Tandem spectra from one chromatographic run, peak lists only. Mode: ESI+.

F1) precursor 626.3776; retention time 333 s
133.0844	42
221.1420	45
245.9360	46
290.9277	49
325.2748	58
394.9835	51
541.0065	99
622.0268	73
623.0305	999
623.3501	78
624.0288	259
626.3760	103

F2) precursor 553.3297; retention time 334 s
89.0597	86
131.0705	83
171.1494	46
197.1535	50
265.1961	50
283.1819	45
307.2573	58
325.2772	67
357.7018	47
451.6655	53
548.3212	69
550.3406	49
551.3195	69
553.3313	999

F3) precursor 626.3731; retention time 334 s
393.9649	47
541.0133	58
622.0248	51
623.0314	999
623.3458	59
624.0363	212
626.3745	136

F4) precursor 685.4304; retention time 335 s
89.0593	436
177.1106	309
227.1118	264
277.1403	304
305.2466	299
321.2438	284
394.2635	228
639.3394	264
646.3589	274
668.3950	274
681.3712	228
682.4124	375
683.4027	999
683.9033	436

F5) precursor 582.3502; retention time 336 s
89.0574	426
133.0830	412
299.2592	188
323.2601	202
341.2735	184
407.2701	233
468.2839	202
562.3583	188
579.3365	685
579.3860	336
580.3286	305
580.3531	358
580.8177	430
582.3469	999

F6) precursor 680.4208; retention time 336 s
89.0578	216
177.1214	275
215.1296	279
335.2509	169
491.3054	216
548.2351	165
654.3786	173
655.8702	165
677.3690	999
677.8991	311
678.3630	271
678.4042	323
678.9075	397
680.4213	704

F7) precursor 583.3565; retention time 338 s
131.0855	80
133.0832	86
169.0853	86
177.1233	113
199.1307	94
227.1972	120
307.2663	132
413.2124	86
580.3412	227
580.8424	168
581.3275	195
581.3680	279
581.8287	134
583.3549	999

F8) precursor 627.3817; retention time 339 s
133.0843	252
169.1189	150
187.1122	117
189.1132	140
199.1557	125
229.9172	117
249.1372	119
453.3343	138
623.0477	140
624.0313	815
624.3727	317
625.0326	132
625.3997	363
627.3862	999

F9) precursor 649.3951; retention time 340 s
133.0879	127
155.1006	82
161.1274	85
177.1138	117
227.2053	82
307.2604	271
337.2404	84
423.2827	106
629.3909	107
646.3827	183
646.9016	149
647.3816	473
647.4190	355
649.3920	999

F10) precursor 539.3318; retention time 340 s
125.0985	85
255.1016	75
289.1511	68
293.1302	115
293.2052	85
307.2631	212
421.7721	73
497.1783	73
497.2117	107
505.3525	85
536.3246	133
536.6481	86
537.3250	355
539.3275	999

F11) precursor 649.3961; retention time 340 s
133.1022	137
145.1004	85
165.0906	85
177.0983	101
263.2407	89
307.2662	489
347.2077	83
629.9084	89
646.3913	419
646.8876	235
647.3842	522
647.4252	479
647.8785	368
649.3920	999

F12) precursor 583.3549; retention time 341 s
133.0882	169
231.1605	90
251.0305	97
307.2744	105
342.7437	105
394.2126	84
413.8846	86
431.2286	74
571.8386	78
580.3455	121
580.8540	171
581.2704	78
581.3371	335
583.3582	999

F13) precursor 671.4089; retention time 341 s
133.0832	168
199.1337	83
215.1276	83
227.1953	95
307.2544	95
309.2734	98
327.1805	74
449.2361	91
541.2712	88
652.5167	69
668.4168	134
669.3806	246
669.8864	258
671.4064	999

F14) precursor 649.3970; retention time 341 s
89.0606	205
133.0902	148
177.1153	198
251.0784	150
297.2425	125
307.2585	178
497.2769	127
629.8941	134
646.3624	193
646.8849	319
647.3729	599
647.4453	223
647.8802	419
649.3926	999

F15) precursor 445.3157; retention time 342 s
93.0609	37
133.0838	79
202.9704	85
220.9735	205
263.2388	40
265.1528	40
333.0499	36
333.1037	65
373.7142	42
401.1873	101
412.0123	41
419.1861	59
443.3008	38
445.3128	999

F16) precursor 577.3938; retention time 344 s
81.0718	52
89.0592	61
146.0871	55
177.1142	70
283.1764	57
307.2637	236
323.2589	53
495.3986	50
557.4005	54
574.3327	52
574.3836	71
575.2841	102
575.3506	97
577.3862	999

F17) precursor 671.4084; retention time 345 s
133.0872	105
161.0971	58
177.1100	88
199.1386	69
215.1280	86
307.2634	315
371.1627	82
653.3961	58
668.3962	243
668.9059	115
668.9362	105
669.3908	243
669.8892	183
671.4080	999

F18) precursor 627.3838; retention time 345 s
133.0865	142
159.1182	49
307.2680	113
309.1939	49
435.2586	47
581.3104	46
624.0352	395
624.3124	57
624.3766	131
624.8727	145
625.0502	92
625.3601	187
625.8693	110
627.3813	999

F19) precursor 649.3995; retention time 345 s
121.1012	66
181.1210	66
215.1236	84
263.2357	87
307.2692	259
537.2864	53
629.3621	73
646.3902	165
646.4705	59
646.8906	104
647.3687	341
647.4432	163
647.8815	146
649.3942	999

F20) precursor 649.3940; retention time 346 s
89.0597	59
177.1139	52
199.1394	78
215.1284	53
305.1570	52
307.2628	234
630.4312	54
645.8654	61
646.3875	272
646.8830	232
647.3569	160
647.3907	208
647.8889	103
649.3942	999

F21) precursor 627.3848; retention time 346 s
89.0597	49
95.0500	41
95.0879	47
177.1093	52
307.2592	73
335.1843	43
623.0314	57
624.0308	200
624.3631	69
624.4037	52
624.8758	56
625.3711	183
625.8640	69
627.3799	999

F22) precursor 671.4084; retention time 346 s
89.0477	53
195.0681	50
215.1246	55
263.2357	56
307.2609	160
357.7108	51
481.3001	63
652.4166	52
668.4102	137
668.8676	81
668.9222	78
669.3958	324
669.8916	156
671.4065	999

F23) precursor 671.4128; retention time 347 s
125.0966	71
133.0877	71
161.1280	62
307.2641	86
325.2859	60
651.4105	90
655.4044	81
668.3994	238
668.8701	84
668.8994	109
669.3911	214
669.4688	64
669.8883	108
671.4070	999

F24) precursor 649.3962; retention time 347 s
89.0611	36
145.1022	38
153.1294	40
283.1777	37
307.2604	159
345.1993	41
377.1961	38
406.2218	47
646.3842	243
646.4370	86
646.8885	103
647.3759	177
647.8836	119
649.3950	999

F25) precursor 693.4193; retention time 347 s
89.0612	90
109.1014	101
133.0866	117
215.1261	118
307.2604	200
308.2660	129
371.1590	87
673.4285	85
690.4470	228
690.9092	127
691.4109	472
691.4644	127
691.9014	141
693.4200	999

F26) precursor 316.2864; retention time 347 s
88.0764	265
106.0863	999
252.1388	45
255.2313	91
298.2743	77
316.2841	761

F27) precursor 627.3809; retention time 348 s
97.1020	43
133.0849	62
307.2617	112
542.0024	44
607.3973	69
623.8394	49
624.0304	228
624.3727	124
624.8720	127
625.0406	45
625.3191	48
625.3717	245
625.8765	50
627.3840	999

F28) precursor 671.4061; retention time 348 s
121.1057	55
179.1373	49
295.1702	71
307.2628	183
308.2646	77
651.9261	48
655.4104	50
668.3455	55
668.4004	214
668.7135	47
668.8987	127
669.3992	311
669.8998	130
671.4078	999

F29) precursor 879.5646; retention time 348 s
207.0540	27
215.1333	41
307.2617	69
345.2708	32
419.2235	29
455.3139	28
781.5262	42
875.4625	27
875.5141	80
875.6461	37
876.5347	95
877.4629	54
877.5527	141
879.5628	999

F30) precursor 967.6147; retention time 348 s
87.0432	20
207.1385	23
307.2597	29
317.2095	23
347.1951	23
670.3718	26
869.5789	21
963.5605	41
963.6030	59
963.6746	28
964.5255	26
964.5890	38
965.5906	114
967.6161	999

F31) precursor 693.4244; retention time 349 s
89.0560	67
155.1440	71
184.0760	70
215.1242	75
307.2606	134
419.2252	63
572.3083	58
673.4111	76
681.4138	74
690.4124	150
690.9123	209
691.4390	286
691.9096	137
693.4201	999

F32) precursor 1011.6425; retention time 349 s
251.0830	19
672.3492	19
847.4674	19
875.3956	20
1000.5274	20
1007.6099	39
1007.6891	21
1008.5460	32
1008.6245	27
1009.1158	20
1009.5536	20
1009.6406	132
1010.1133	25
1011.6436	999

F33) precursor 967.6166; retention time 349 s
89.0566	31
133.0825	32
307.2667	54
507.2852	29
518.2728	28
870.6014	38
957.4958	28
963.0578	28
963.4865	30
963.5523	68
963.5934	88
964.0565	28
965.5937	109
967.6185	999

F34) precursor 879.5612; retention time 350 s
133.0823	53
139.1123	49
177.1125	50
199.1334	50
201.1094	36
307.2662	40
581.3155	77
781.5201	99
875.5367	92
876.5426	92
876.8190	46
877.5028	93
877.5551	245
879.5623	999

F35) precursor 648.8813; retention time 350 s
89.0586	329
133.0863	292
207.1786	223
263.1784	218
307.2595	595
307.2921	266
363.2762	282
629.3947	313
645.4048	531
645.8654	223
646.3710	999
646.8889	755
647.1887	223
648.8885	988

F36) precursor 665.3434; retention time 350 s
133.0862	243
184.0691	143
199.1328	116
207.0498	118
215.1259	98
307.2660	170
308.2632	103
451.7312	85
543.3892	125
651.4048	95
662.8868	138
663.3362	999
663.4092	188
665.3370	178

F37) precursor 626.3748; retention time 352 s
245.9379	66
323.2577	60
541.0121	60
622.0290	81
623.0318	999
623.3718	68
623.4108	47
624.0347	318
624.3376	50
624.3618	57
626.3697	155

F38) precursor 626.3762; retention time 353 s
323.2567	54
393.9702	41
541.0142	49
622.0264	45
623.0315	999
623.3915	57
623.8649	55
624.0312	257
624.3698	49
626.3781	272

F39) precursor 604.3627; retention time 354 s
133.0840	108
177.1110	95
221.1464	79
279.2317	88
307.2624	82
323.2587	294
407.3251	85
425.3426	167
426.3330	92
601.3674	307
601.8585	243
602.3550	113
602.3911	99
604.3576	999

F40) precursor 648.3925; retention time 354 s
89.0569	107
133.0860	319
199.1325	139
215.1317	145
279.2307	103
307.2635	191
323.2591	365
488.3542	157
644.8783	141
645.3846	390
645.3951	499
645.8879	138
646.3514	264
648.3842	999

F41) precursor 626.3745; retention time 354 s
279.2299	49
323.2553	82
324.2625	56
413.9790	41
541.0151	52
622.0322	96
623.0308	999
623.3710	79
623.8681	42
624.0328	274
624.3697	57
626.3745	403

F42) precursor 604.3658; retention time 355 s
81.0706	119
121.1036	119
133.0848	144
177.1105	169
279.2355	151
307.2625	149
323.2574	377
324.2610	151
425.3485	124
601.3618	459
601.3901	446
601.8533	236
602.3966	135
604.3630	999

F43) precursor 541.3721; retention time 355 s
89.0586	48
133.0838	58
135.1135	28
162.1319	32
197.0859	30
233.1547	28
251.2361	29
307.2647	65
309.2708	29
323.2562	66
538.3216	202
538.8242	226
539.3223	286
541.3704	999

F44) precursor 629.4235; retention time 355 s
133.0854	66
165.0888	38
215.1292	58
323.2538	103
324.2685	43
335.2267	50
351.1807	46
609.3839	46
626.3755	791
626.4486	50
626.8759	347
627.3765	310
627.8841	170
629.4227	999

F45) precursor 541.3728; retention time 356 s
83.0833	27
125.0993	25
133.0849	35
145.0866	32
167.1832	25
227.1261	23
261.2240	23
323.2594	65
490.3151	25
521.3516	23
538.3263	212
538.8247	128
539.3244	184
541.3706	999

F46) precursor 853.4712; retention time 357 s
215.1296	43
243.1243	34
245.1370	35
271.1527	42
323.2618	52
324.2560	39
479.2519	35
499.2159	34
849.5546	291
850.4391	47
850.5583	177
851.4467	36
851.5286	88
853.4691	999

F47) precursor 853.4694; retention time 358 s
89.0608	32
271.1573	26
287.1450	35
307.2762	26
323.2602	41
463.2419	29
523.2690	26
555.2877	24
849.5544	140
850.0056	32
850.5681	94
851.4799	49
851.5350	70
853.4690	999

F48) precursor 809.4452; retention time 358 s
133.0849	73
193.1212	48
199.0946	92
227.1258	59
260.1225	44
307.2597	57
323.2542	46
375.1976	45
805.4054	45
805.5272	316
806.5149	281
807.4364	84
807.5048	57
809.4436	999

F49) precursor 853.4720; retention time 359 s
275.1543	34
277.0937	29
323.2579	41
331.1749	53
507.2732	31
523.2743	35
849.4644	41
849.5479	150
850.4504	33
850.5505	174
851.4909	67
851.5582	54
851.9636	30
853.4702	999

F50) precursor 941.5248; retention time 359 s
121.0600	17
215.1318	23
225.1277	27
272.1614	17
287.1471	36
323.2592	25
331.1743	17
933.5317	17
937.4603	17
937.5175	27
937.5747	95
938.5898	50
939.6046	46
941.5247	999

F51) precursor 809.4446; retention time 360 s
89.0614	31
215.0891	29
215.1289	51
227.1982	33
321.2395	33
337.2049	32
375.1943	33
750.4716	30
805.4933	216
805.5222	197
806.5269	150
807.4703	75
807.5323	73
809.4439	999

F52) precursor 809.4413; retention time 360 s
173.1194	16
199.0961	21
287.1470	22
307.2516	21
323.2551	23
469.3528	17
479.2488	39
805.5309	100
805.9249	17
806.5341	114
807.0056	28
807.4756	63
807.5452	42
809.4439	999

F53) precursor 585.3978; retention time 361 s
95.0848	14
127.1100	15
133.0848	24
225.1318	14
227.2054	19
307.2481	20
322.7014	14
327.2097	18
582.3566	82
582.8507	71
583.3510	71
583.3892	58
583.8504	19
585.3985	999

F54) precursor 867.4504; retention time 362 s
271.1497	21
277.2229	22
409.2916	28
449.2177	25
537.3165	22
809.4496	81
810.4380	25
833.4764	21
863.5331	82
864.4865	59
864.5332	31
865.4261	20
865.5514	28
867.4504	999

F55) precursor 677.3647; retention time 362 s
89.0604	46
188.0673	39
227.2020	31
307.2638	63
308.2600	61
337.2058	31
505.7213	31
673.4517	264
674.3494	31
674.4532	377
674.7054	35
675.3979	70
675.4539	137
677.3647	999

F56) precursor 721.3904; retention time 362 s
89.0605	24
199.0989	23
215.0844	28
215.1313	31
307.2618	83
308.2636	23
337.2057	28
678.3741	24
717.4066	27
717.4776	310
718.4798	306
719.4240	71
719.4772	116
721.3910	999

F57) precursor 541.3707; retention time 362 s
89.0686	11
177.1051	10
195.1240	12
208.1422	10
227.1992	25
307.2618	31
317.1912	13
394.7221	10
417.2522	19
473.1880	13
538.3282	62
538.8248	21
539.3517	53
541.3708	999

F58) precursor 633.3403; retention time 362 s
121.1014	29
133.0829	35
223.1302	29
263.2361	29
307.2639	258
308.2636	58
552.2666	30
629.4250	170
630.4249	530
630.8156	31
630.8904	31
631.3558	39
631.4310	144
633.3401	999

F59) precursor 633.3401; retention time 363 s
89.0580	17
119.0814	28
133.0928	16
171.0598	16
177.1072	23
245.1336	17
307.2637	130
629.4260	161
629.8776	16
630.4273	329
630.8558	41
631.3571	70
631.4275	147
633.3400	999

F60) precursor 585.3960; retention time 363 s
105.0694	26
127.0341	21
133.0806	17
177.1124	16
205.0828	14
215.1411	21
245.2228	15
259.1558	15
307.2693	45
514.9476	16
582.3450	64
582.8616	34
583.3636	44
585.3953	999

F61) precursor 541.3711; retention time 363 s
89.0587	14
105.0682	12
133.0854	17
133.1035	11
227.1984	18
260.2258	11
307.2637	67
420.2610	12
523.3265	11
538.3280	25
538.8191	15
539.3454	82
539.8354	18
541.3699	999

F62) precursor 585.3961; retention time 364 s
131.0853	13
133.0871	12
191.1790	12
227.1970	12
307.2666	39
324.1532	14
558.0095	13
567.4038	13
568.3243	21
582.3433	28
582.3734	22
582.8334	16
583.3564	39
585.3968	999

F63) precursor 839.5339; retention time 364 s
133.0843	24
184.0758	18
215.1279	35
227.2028	36
307.2632	24
325.2791	20
822.5410	22
835.5234	24
835.5654	24
836.5341	59
837.0946	19
837.4974	29
837.5754	51
839.5326	999

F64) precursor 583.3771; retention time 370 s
89.0581	39
133.0843	67
215.1222	41
240.1387	32
307.2596	73
325.2654	55
329.1764	33
371.2427	45
393.2235	93
580.2994	40
580.3419	128
580.8564	36
581.3300	480
583.3771	999

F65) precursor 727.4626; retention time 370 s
89.0619	38
119.0843	39
253.1458	45
287.1446	36
295.2066	36
307.2717	36
337.2277	37
391.1870	45
469.3543	60
641.3127	37
641.3499	49
724.4427	41
725.4293	136
727.4565	999

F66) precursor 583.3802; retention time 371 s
89.0571	78
109.0985	85
133.0827	159
177.1307	85
287.1419	108
307.2621	269
308.2644	195
325.2795	161
326.2741	95
334.1303	74
580.3543	419
580.8474	305
581.3307	999
581.4113	123

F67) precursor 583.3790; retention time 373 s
89.0578	20
133.0829	24
133.1011	17
177.1171	20
239.1487	16
263.2301	20
307.2621	66
325.2754	51
580.3483	95
580.8470	95
581.3369	81
581.3686	68
581.8422	26
583.3793	999

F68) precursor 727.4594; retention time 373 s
133.0871	44
134.0887	22
177.1069	25
215.1284	27
243.1257	30
307.2669	42
641.3543	55
723.9395	29
724.4993	32
724.9291	40
725.3824	29
725.4395	51
725.9162	29
727.4583	999

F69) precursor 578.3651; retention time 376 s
89.0571	89
133.0839	58
134.0907	38
177.1110	68
187.1324	39
188.1004	54
323.2596	132
575.3502	139
575.4126	284
575.8548	56
575.8843	54
576.3812	113
576.4141	104
578.3647	999

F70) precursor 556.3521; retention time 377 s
89.0588	34
133.0859	85
177.1117	78
221.1392	45
232.1295	47
254.1436	29
276.1572	29
545.3629	30
545.8563	31
553.3376	181
553.8671	82
554.3403	76
554.3958	44
556.3508	999

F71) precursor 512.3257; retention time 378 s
89.0587	88
133.0854	128
155.0992	24
177.1112	76
188.1062	28
210.1142	28
221.1394	30
417.2374	17
501.3327	25
501.8370	23
509.3176	106
509.8171	73
510.3222	49
512.3249	999

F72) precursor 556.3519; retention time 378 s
89.0618	42
133.0874	135
166.0914	50
177.1147	80
199.1243	25
250.1845	29
294.2065	27
309.1914	26
461.2741	32
545.8667	52
553.3430	180
553.8414	65
554.3600	82
556.3492	999

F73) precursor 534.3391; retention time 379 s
89.0585	100
124.0803	25
133.0852	87
177.1123	39
188.1021	27
221.1406	32
323.2588	55
523.3479	35
531.3270	72
531.3834	257
531.8467	44
532.3307	34
532.3872	88
534.3389	999

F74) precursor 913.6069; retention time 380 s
133.0842	13
215.1291	6
461.2932	6
535.3459	6
757.4847	8
909.5279	7
909.5639	10
909.6412	29
910.5562	8
910.6078	12
911.4964	12
911.5578	8
911.6168	7
913.6072	999

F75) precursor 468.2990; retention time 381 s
89.0587	86
124.0799	34
133.0873	82
144.0787	28
155.0981	26
177.1139	41
210.1149	43
221.1344	50
283.1739	47
373.2086	24
465.2869	78
465.7885	91
466.2896	27
468.2975	999

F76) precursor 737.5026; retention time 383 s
734.5522	6
737.5018	999

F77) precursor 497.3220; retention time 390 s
89.0608	131
113.1340	39
133.0837	74
169.1930	33
177.1114	112
215.1330	29
232.1281	29
355.2195	30
494.3108	107
494.8128	69
495.3144	62
495.3434	67
495.3821	39
497.3228	999

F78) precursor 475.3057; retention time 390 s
89.0597	46
133.0860	43
473.3454	999
475.3052	372

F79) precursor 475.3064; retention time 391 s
89.0586	75
133.0866	77
177.1140	60
325.2725	55
472.2961	45
472.7982	58
473.3448	999
475.3076	689

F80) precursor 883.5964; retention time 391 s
215.1295	11
303.1755	13
319.2276	9
568.3436	9
641.3278	11
879.4940	14
879.6530	14
880.0490	11
880.6181	14
880.6514	15
881.0123	12
881.5305	19
881.6297	12
883.5958	999

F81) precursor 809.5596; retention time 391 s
85.1020	15
133.0835	15
288.1331	15
321.2355	17
805.5182	94
805.6020	24
806.0120	40
806.4631	22
806.5236	78
806.9702	24
807.4796	45
807.5329	66
807.6606	14
809.5577	999

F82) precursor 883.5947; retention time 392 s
89.0570	10
184.0747	9
215.1278	11
216.1637	10
821.5518	9
836.4961	9
879.6380	11
880.0562	10
880.4810	9
880.5554	22
881.2156	9
881.5618	21
881.6239	19
883.5965	999

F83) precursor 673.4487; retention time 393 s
89.0586	33
105.0699	18
133.0878	29
243.1387	22
265.1642	24
325.2711	23
401.2099	20
669.9099	21
670.3865	25
670.4406	24
670.9387	28
671.3915	24
671.4362	38
673.4478	999

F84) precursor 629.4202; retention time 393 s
89.0582	43
133.0859	35
147.0791	14
177.1125	35
215.1266	22
227.2020	18
277.2224	19
307.2605	17
331.1726	14
393.2110	13
626.4453	13
626.9224	35
627.3802	39
629.4218	999

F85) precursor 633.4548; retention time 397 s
89.0613	29
133.0863	16
177.1018	11
215.1320	9
257.2492	9
399.2704	10
497.3016	9
625.9148	8
629.4042	9
630.3782	16
630.4310	29
631.4225	45
631.9055	10
633.4537	999

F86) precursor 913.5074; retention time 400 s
171.0609	37
183.0988	33
215.0880	48
463.2457	48
909.5486	33
909.5976	33
911.6266	773
913.5075	999

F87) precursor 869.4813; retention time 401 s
419.2231	34
866.5209	41
867.5986	848
869.4813	999

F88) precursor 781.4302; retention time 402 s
779.5477	999
781.4285	909

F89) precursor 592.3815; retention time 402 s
89.0588	63
133.0858	77
177.1126	89
589.4290	999
590.4310	353
592.3796	940

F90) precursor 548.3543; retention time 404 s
89.0592	94
133.0840	70
177.1121	75
221.1380	49
545.4019	841
545.8735	63
546.4080	406
548.3539	999

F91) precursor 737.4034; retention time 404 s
735.5222	999
737.4010	472
